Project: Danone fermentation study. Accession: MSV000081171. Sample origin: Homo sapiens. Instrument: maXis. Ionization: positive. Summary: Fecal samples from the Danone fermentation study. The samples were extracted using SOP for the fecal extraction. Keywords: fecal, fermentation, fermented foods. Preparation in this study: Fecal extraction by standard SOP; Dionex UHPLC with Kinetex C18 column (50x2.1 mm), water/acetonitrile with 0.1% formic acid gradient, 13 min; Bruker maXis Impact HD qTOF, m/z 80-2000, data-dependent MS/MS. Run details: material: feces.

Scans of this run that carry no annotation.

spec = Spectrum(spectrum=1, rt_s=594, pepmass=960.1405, peaks=[
    (87.0418,104),
    (117.0901,69),
    (505.3280,52),
    (621.4175,50),
    (679.4623,54),
    (937.1353,67),
    (957.1626,235),
    (957.6658,312),
    (958.1835,333),
    (960.1423,1000)
])

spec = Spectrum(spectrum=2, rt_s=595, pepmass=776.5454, peaks=[
    (117.0892,786),
    (175.1330,989),
    (305.8727,587),
    (438.2865,930),
    (447.2941,670),
    (467.3071,1000),
    (496.3300,629),
    (554.3710,738),
    (563.3796,611),
    (737.4980,579)
])

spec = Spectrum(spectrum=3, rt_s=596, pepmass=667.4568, peaks=[
    (81.0300,77),
    (117.0889,96),
    (186.1259,104),
    (244.1748,54),
    (247.8310,48),
    (282.2766,57),
    (305.8738,48),
    (325.2046,52),
    (665.8046,77),
    (667.4576,1000)
])

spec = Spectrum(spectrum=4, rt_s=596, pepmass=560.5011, peaks=[
    (101.0689,43),
    (155.1071,43),
    (261.1790,44),
    (282.2780,66),
    (337.0965,47),
    (341.1940,51),
    (442.3486,56),
    (457.2759,61),
    (515.3204,94),
    (560.5053,1000)
])

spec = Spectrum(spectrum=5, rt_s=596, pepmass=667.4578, peaks=[
    (117.0902,99),
    (175.1350,48),
    (247.8295,44),
    (267.1771,62),
    (389.2521,56),
    (665.4666,49),
    (665.5289,44),
    (665.8069,45),
    (665.9575,68),
    (667.4561,1000)
])

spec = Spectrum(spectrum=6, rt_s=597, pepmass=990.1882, peaks=[
    (99.0790,28),
    (621.4343,26),
    (679.4601,28),
    (853.5821,24),
    (986.1870,25),
    (987.2095,120),
    (987.7079,117),
    (988.2007,110),
    (988.6817,188),
    (990.1876,1000)
])

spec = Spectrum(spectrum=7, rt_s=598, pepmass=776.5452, peaks=[
    (99.0788,1000),
    (117.0885,764),
    (175.1329,753),
    (409.2689,775),
    (447.2937,927),
    (496.3308,930),
    (554.8721,628),
    (621.4235,978),
    (679.4603,630),
    (737.5004,730)
])

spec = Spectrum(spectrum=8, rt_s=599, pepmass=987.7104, peaks=[
    (87.0421,165),
    (175.1315,197),
    (505.3350,192),
    (621.4227,165),
    (679.4590,200),
    (737.4945,233),
    (795.5386,227),
    (984.7344,212),
    (986.2013,269),
    (987.7028,1000)
])

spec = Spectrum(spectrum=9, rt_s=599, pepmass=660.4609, peaks=[
    (186.1235,310),
    (233.1733,299),
    (247.8265,517),
    (267.1723,314),
    (389.2496,476),
    (409.2650,364),
    (621.4239,318),
    (657.4431,857),
    (657.7757,1000),
    (658.1129,411)
])

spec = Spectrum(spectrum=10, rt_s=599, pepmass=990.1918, peaks=[
    (621.4160,23),
    (853.5877,26),
    (986.1763,37),
    (986.2115,37),
    (986.6989,41),
    (987.2111,138),
    (987.7126,158),
    (988.2169,124),
    (988.6746,166),
    (990.1914,1000)
])

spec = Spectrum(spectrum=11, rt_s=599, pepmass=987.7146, peaks=[
    (117.0889,284),
    (175.1317,285),
    (505.3297,300),
    (563.3752,291),
    (679.4642,293),
    (795.5468,243),
    (853.5883,211),
    (911.6354,196),
    (986.2075,320),
    (987.7136,1000)
])

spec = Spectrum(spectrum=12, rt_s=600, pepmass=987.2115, peaks=[
    (87.0422,166),
    (117.0898,173),
    (175.1331,181),
    (505.3364,138),
    (563.3779,131),
    (679.4574,141),
    (911.6309,124),
    (984.7302,191),
    (985.2375,145),
    (987.2144,1000)
])

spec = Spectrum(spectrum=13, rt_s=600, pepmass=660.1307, peaks=[
    (117.0903,835),
    (186.1247,374),
    (267.1746,378),
    (389.2475,374),
    (447.2914,392),
    (563.3749,471),
    (657.4324,453),
    (657.7751,1000),
    (658.1129,403),
    (658.4499,408)
])

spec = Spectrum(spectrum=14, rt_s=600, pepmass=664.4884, peaks=[
    (81.0296,729),
    (117.0900,1000),
    (175.1322,714),
    (186.1256,860),
    (215.1422,810),
    (267.1776,882),
    (389.2548,982),
    (409.2667,814),
    (447.2920,677),
    (467.3137,814)
])

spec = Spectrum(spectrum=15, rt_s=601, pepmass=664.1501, peaks=[
    (81.0289,565),
    (175.1308,589),
    (186.1224,1000),
    (267.1764,497),
    (273.1862,445),
    (389.2500,566),
    (447.2899,540),
    (467.3065,572),
    (563.3772,521),
    (621.4156,563)
])

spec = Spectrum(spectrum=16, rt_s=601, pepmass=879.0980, peaks=[
    (99.0798,189),
    (157.1207,114),
    (597.4122,115),
    (599.4149,100),
    (796.5512,93),
    (875.6847,91),
    (876.1125,314),
    (876.6158,448),
    (877.1218,211),
    (879.0994,1000)
])

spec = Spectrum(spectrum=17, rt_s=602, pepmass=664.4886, peaks=[
    (99.0791,750),
    (117.0901,1000),
    (175.1321,588),
    (186.1235,949),
    (233.1739,593),
    (247.8305,670),
    (409.2662,574),
    (447.2961,652),
    (505.3370,777),
    (621.4211,577)
])

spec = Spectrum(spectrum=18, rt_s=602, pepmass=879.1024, peaks=[
    (157.1252,80),
    (496.3276,75),
    (855.6177,93),
    (856.0863,141),
    (856.5966,102),
    (876.1117,228),
    (876.6297,208),
    (877.1196,74),
    (877.1500,74),
    (879.0978,1000)
])

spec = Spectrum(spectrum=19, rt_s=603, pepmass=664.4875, peaks=[
    (99.0790,652),
    (117.0902,1000),
    (175.1329,827),
    (186.1245,855),
    (247.8310,602),
    (267.1791,967),
    (305.8723,963),
    (389.2521,771),
    (447.2975,651),
    (621.4188,653)
])

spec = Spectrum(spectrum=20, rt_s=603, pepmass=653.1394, peaks=[
    (108.0841,22),
    (175.1321,33),
    (215.1474,20),
    (337.0593,33),
    (337.1056,1000),
    (338.1091,172)
])

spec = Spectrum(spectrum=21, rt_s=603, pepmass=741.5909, peaks=[
    (81.0306,49),
    (429.2819,60),
    (737.5627,45),
    (738.4998,80),
    (738.5549,61),
    (739.1725,45),
    (739.5306,90),
    (739.5847,139),
    (739.8250,87),
    (741.5876,1000)
])

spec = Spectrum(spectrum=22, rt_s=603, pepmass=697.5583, peaks=[
    (337.1074,83),
    (403.2498,95),
    (411.2499,80),
    (413.3057,81),
    (694.9752,144),
    (695.2274,203),
    (695.4828,198),
    (695.5158,268),
    (695.9820,197),
    (697.5580,1000)
])

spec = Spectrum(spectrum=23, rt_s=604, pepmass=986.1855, peaks=[
    (87.0434,429),
    (175.1326,323),
    (563.3743,303),
    (621.4141,243),
    (679.4614,258),
    (795.5420,281),
    (966.1611,267),
    (983.7002,237),
    (984.2104,243),
    (986.1877,1000)
])

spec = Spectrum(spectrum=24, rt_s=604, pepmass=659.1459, peaks=[
    (117.0890,1000),
    (215.1449,617),
    (267.1792,500),
    (409.2640,486),
    (447.2942,421),
    (467.3105,498),
    (496.3307,569),
    (505.3393,555),
    (563.3730,651),
    (657.5079,507)
])

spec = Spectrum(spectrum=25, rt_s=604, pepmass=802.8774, peaks=[
    (101.0695,412),
    (783.5303,387),
    (783.8800,648),
    (784.2002,238),
    (799.5422,305),
    (799.6003,253),
    (800.5471,420),
    (800.8891,481),
    (801.2266,465),
    (802.8870,1000)
])

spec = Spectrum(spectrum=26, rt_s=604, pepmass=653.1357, peaks=[
    (115.0725,23),
    (117.0909,53),
    (166.1284,43),
    (175.1341,36),
    (233.1711,28),
    (337.1053,1000),
    (338.1063,146),
    (339.1074,36),
    (651.4471,22),
    (651.4891,24)
])

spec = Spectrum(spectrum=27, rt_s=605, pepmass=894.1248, peaks=[
    (157.1252,124),
    (229.1478,108),
    (596.7278,102),
    (841.5828,233),
    (841.9318,139),
    (842.2534,261),
    (891.1443,291),
    (891.6534,253),
    (892.1425,130),
    (894.1281,1000)
])

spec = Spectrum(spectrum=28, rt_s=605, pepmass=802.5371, peaks=[
    (81.0282,160),
    (87.0416,229),
    (783.5551,153),
    (783.8765,309),
    (784.2128,157),
    (799.5856,208),
    (799.6206,217),
    (800.5723,301),
    (800.8902,358),
    (802.5428,1000)
])

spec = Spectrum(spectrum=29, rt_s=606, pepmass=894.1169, peaks=[
    (99.0776,135),
    (117.0896,186),
    (723.5312,126),
    (783.5610,110),
    (784.1958,106),
    (842.2591,121),
    (891.1332,112),
    (891.6201,139),
    (892.1410,110),
    (894.1259,1000)
])

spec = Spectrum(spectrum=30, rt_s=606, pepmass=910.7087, peaks=[
    (302.2207,95),
    (337.1121,115),
    (437.2872,93),
    (738.8956,95),
    (860.2300,137),
    (907.6147,95),
    (907.7018,113),
    (908.6174,97),
    (908.7018,156),
    (910.6955,1000)
])
